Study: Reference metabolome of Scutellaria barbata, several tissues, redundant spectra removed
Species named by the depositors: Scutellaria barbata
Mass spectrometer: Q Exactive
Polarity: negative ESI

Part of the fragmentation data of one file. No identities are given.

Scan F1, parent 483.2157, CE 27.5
strong (>30%): 285.0401 137.0246 93.0350 451.3507 70.9889 284.0318 221.9913 59.0138 302.0954 214.8071 426.7531
medium (5-30%): 264.8844 174.0797 73.9004

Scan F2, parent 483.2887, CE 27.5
strong (>30%): 285.0408 61.9884 284.0326 119.0505 247.1529 51.0733 119.9404 64.8954

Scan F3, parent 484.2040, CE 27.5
strong (>30%): 61.9884

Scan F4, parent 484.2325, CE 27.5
strong (>30%): 61.9884
medium (5-30%): 59.0139

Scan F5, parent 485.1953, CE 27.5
strong (>30%): 293.0459 271.0811 270.0770 321.0395 441.1331 221.0599 217.9859 309.0406 337.0727 232.9719 65.0034 204.9780 237.0544
medium (5-30%): 242.0811 96.9601 365.0631 145.9996 59.0137

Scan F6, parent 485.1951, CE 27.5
strong (>30%): 59.0138 122.0247 243.0685 70.0458

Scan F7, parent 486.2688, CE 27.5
strong (>30%): 337.2175 88.0405
medium (5-30%): 486.2702 338.2210
weak (<5%): 163.1131

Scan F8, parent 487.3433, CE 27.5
strong (>30%): 487.3434
weak (<5%): 139.0402 117.0557

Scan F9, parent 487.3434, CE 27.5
strong (>30%): 487.3435
weak (<5%): 271.0605 339.0506

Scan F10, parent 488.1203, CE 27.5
strong (>30%): 283.0613 268.0378
medium (5-30%): 284.0647 163.0040 269.0419
weak (<5%): 267.0293

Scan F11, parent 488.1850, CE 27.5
strong (>30%): 69.9093 349.2033 139.0402 69.9059 71.0137 393.2188 73.0296 113.8798 61.9881

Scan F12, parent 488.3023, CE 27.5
strong (>30%): 69.0922
medium (5-30%): 457.2378 140.8997 127.9388 205.0678 80.0784

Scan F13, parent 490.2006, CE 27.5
strong (>30%): 162.8391 59.0137 490.2007 61.9883
medium (5-30%): 135.0455 117.0359 103.0147 139.1237 279.3170

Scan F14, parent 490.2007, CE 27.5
strong (>30%): 87.0452
medium (5-30%): 122.0255 119.0501 387.2393 215.2120 173.8209

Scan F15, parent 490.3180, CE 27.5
strong (>30%): 269.0692 50.9182 295.3320 450.8545 301.0132 100.0345

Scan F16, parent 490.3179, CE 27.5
strong (>30%): 298.0729 312.0900 70.9868 196.1565 308.9991

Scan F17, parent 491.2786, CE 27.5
strong (>30%): 121.0295 409.1913 298.0748 312.0892 145.8737 96.9603 72.0341 272.0298 52.9941 113.0616

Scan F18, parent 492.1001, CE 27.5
strong (>30%): 61.9884 181.0509 166.0273
medium (5-30%): 151.0041 116.9287 73.0295
weak (<5%): 59.0138

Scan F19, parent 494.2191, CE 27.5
strong (>30%): 61.9884

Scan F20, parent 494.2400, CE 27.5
strong (>30%): 61.9884
medium (5-30%): 59.0136
weak (<5%): 327.1138 92.0301 285.7743 296.7451 168.9682 227.8416 71.9391

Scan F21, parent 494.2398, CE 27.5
strong (>30%): 61.9884

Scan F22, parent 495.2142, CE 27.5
strong (>30%): 284.0330 136.0407
medium (5-30%): 122.0252 283.0242 273.1501 150.0561 163.0768 163.0035 285.0372
weak (<5%): 284.0021 204.0337 110.0014 182.0213 227.0340 402.7482 255.1381 400.0054 148.0267

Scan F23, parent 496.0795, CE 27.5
strong (>30%): 79.9574 236.9788 416.9911 322.0113 299.0200 314.0433
medium (5-30%): 150.0325 167.0350 151.0357 165.0559 337.0383 401.9686 312.0806 197.0006 311.0773 152.0118 121.0293
weak (<5%): 227.0346

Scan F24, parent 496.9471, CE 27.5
strong (>30%): 416.9901 322.0097
medium (5-30%): 299.0199 79.9574 496.9471 314.0434 401.9666 236.9791 417.9940
weak (<5%): 323.0135 300.0227 315.0477 227.0356 237.9769 298.0124

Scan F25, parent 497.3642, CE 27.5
strong (>30%): 497.3638
medium (5-30%): 70.2749
weak (<5%): 143.9835 149.6154 157.6913 59.6198 56.9591 57.7183 181.5174 66.4719 53.1104

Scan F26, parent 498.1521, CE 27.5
strong (>30%): 352.0827 269.0457
medium (5-30%): 241.0507 136.0405 96.9603 271.0614 243.0666 180.0304 270.0521 265.0872 136.9882 110.0009 171.0455 334.0719 308.0929 96.9697 164.9830 498.1501

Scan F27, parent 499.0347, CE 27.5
strong (>30%): 116.9288
medium (5-30%): 499.0339 99.9260 369.0980
weak (<5%): 437.0345 469.0244 117.9290 117.0347

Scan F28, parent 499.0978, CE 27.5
strong (>30%): 61.9883
medium (5-30%): 463.1465 197.0456 139.0038 111.0089 323.0179
weak (<5%): 161.0245 164.9830 325.0163 121.0296

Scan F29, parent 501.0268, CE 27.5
strong (>30%): 217.0032 59.0139 359.0150 201.0258
medium (5-30%): 174.9927
weak (<5%): 360.0176 343.0359

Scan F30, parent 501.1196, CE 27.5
strong (>30%): 269.0457 164.9831
medium (5-30%): 65.0033 81.0346 136.9880 231.0662 241.0518
weak (<5%): 92.9984 96.9933 270.0491

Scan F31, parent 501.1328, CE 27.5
strong (>30%): 78.9592 357.0895
medium (5-30%): 96.9697 501.1319 463.1451 167.0354 399.1005
weak (<5%): 209.0454 112.9381

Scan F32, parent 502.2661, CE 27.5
strong (>30%): 61.9884

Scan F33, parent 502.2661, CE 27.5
strong (>30%): 61.9884
medium (5-30%): 70.0112
weak (<5%): 383.2585 78.9589 63.0512 242.3005 96.9601 281.9199

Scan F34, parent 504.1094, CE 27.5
strong (>30%): 400.0464 504.1094 295.9839
medium (5-30%): 358.0360 401.0499 223.9991 211.9990 251.9939
weak (<5%): 290.0466

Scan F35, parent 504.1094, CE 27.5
strong (>30%): 400.0464 504.1095 295.9838
medium (5-30%): 270.0048 372.0515 328.0617 401.0504 223.9988
weak (<5%): 211.9991 279.2333 251.9941 304.0618 332.0559

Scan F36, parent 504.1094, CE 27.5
strong (>30%): 295.9839 504.1096 400.0465
medium (5-30%): 223.9991 211.9992 251.9937
weak (<5%): 296.9875

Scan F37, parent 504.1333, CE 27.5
strong (>30%): 96.9602 310.0362
medium (5-30%): 241.0146 183.9929
weak (<5%): 292.0264 157.9774 208.9881 79.9574 192.9935

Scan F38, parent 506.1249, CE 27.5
strong (>30%): 506.1246
medium (5-30%): 415.0699 311.0072 178.0146 402.0620 270.0045
weak (<5%): 374.0675 464.1132 330.0775 283.0117 387.0733 358.0720 302.0815 243.0161 177.0070 334.0716 227.0229 202.0151

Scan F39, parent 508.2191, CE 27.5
strong (>30%): 61.9883
medium (5-30%): 59.0138

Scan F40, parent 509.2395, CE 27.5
strong (>30%): 122.0247 61.9883 59.0139 119.0507 145.8102 168.9214

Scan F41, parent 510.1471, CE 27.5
strong (>30%): 61.9884

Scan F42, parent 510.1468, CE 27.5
strong (>30%): 61.9884

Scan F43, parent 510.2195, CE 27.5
strong (>30%): 61.9883

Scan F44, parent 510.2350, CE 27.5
strong (>30%): 61.9884

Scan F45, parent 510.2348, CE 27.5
strong (>30%): 61.9883

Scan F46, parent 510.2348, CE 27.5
strong (>30%): 61.9884
medium (5-30%): 218.0494 291.1969
weak (<5%): 59.0138 119.0503

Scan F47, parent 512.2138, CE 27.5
strong (>30%): 61.9884
medium (5-30%): 122.0250

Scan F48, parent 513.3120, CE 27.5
strong (>30%): 513.3064 455.3534
weak (<5%): 456.3576 59.0135

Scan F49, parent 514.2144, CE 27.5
strong (>30%): 61.9884
weak (<5%): 270.0493 59.0139

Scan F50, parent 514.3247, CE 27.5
strong (>30%): 61.9884

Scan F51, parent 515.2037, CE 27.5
strong (>30%): 61.9883

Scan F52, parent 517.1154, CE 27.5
strong (>30%): 269.0453 285.0406 164.9831
medium (5-30%): 65.0033 136.9880 81.0347 151.0034 119.0502 231.0665 107.0138 121.0298
weak (<5%): 96.9934 120.9931 59.0139 165.9902 286.0439 83.0141

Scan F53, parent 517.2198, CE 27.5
strong (>30%): 61.9884

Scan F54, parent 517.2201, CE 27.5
strong (>30%): 61.9884
weak (<5%): 59.0139

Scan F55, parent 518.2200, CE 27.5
strong (>30%): 278.0961 518.2197 347.1664
medium (5-30%): 72.9754 98.9912 127.0225
weak (<5%): 61.9883 245.1171 279.0991

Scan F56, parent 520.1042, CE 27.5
strong (>30%): 520.1041 270.0045 295.9838 119.0504 374.0671 400.0464 416.0412
medium (5-30%): 398.0296 152.9962 78.9590 280.0613 502.0939 226.0146 213.0077 175.9994 186.0193 241.0003
weak (<5%): 65.9983

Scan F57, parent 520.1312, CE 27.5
strong (>30%): 61.9884
medium (5-30%): 209.0822 194.0585 179.0348
weak (<5%): 161.0241

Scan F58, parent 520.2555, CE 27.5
strong (>30%): 210.0003 441.6893 61.9883

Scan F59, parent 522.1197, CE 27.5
strong (>30%): 450.1349 522.1191
medium (5-30%): 454.1298 382.1456 322.0719 111.0107 278.0826 478.1300 139.0059 280.0620 270.0773 291.0906 253.0508 451.1369 346.0731 268.0615 171.0452
weak (<5%): 187.0275

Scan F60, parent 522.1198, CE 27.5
strong (>30%): 522.1198 494.1252 280.0620 268.0619
medium (5-30%): 478.1283 136.0042 346.0724 65.9986 163.9989 175.9987 320.0569 240.0667 266.0456 242.0086 253.0498 255.0662 174.0195 450.1353

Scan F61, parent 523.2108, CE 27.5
strong (>30%): 485.4322 265.1489 96.9604 61.9884 414.7567 354.9239 82.9098 202.8064 315.2742

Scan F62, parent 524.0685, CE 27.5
strong (>30%): 285.0406
medium (5-30%): 461.0726
weak (<5%): 286.0447 133.0301 151.0039

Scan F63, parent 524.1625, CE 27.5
strong (>30%): 61.9883
medium (5-30%): 461.1662

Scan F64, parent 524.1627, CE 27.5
strong (>30%): 61.9884
medium (5-30%): 461.1672

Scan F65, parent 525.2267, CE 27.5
strong (>30%): 119.0503 78.9192 157.1663 219.8587
medium (5-30%): 70.0758 107.1248

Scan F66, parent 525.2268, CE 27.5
strong (>30%): 137.0245 508.1703 322.1858 92.9753 399.2314 68.9514 52.9529

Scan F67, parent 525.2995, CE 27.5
strong (>30%): 325.1852 180.1840 158.9462

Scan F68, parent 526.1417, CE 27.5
strong (>30%): 61.9883

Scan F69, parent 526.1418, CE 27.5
strong (>30%): 61.9884

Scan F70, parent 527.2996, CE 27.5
strong (>30%): 70.0671 509.2624 70.0640 243.0132 62.0670

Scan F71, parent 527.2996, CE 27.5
strong (>30%): 439.3221 469.3308 484.9275 149.1533 96.9603 497.2763 61.9886

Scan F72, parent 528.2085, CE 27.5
strong (>30%): 61.9883
medium (5-30%): 122.0248
weak (<5%): 59.0137

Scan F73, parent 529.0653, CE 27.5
strong (>30%): 96.9602
medium (5-30%): 88.9881 439.1185 269.0454 81.0346 187.0766 176.0114
weak (<5%): 60.9931 301.0169 217.0135 309.0770 308.0699 457.1294 79.9575 255.0664

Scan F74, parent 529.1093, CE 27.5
strong (>30%): 61.9884
medium (5-30%): 167.0351 493.1571 209.0454
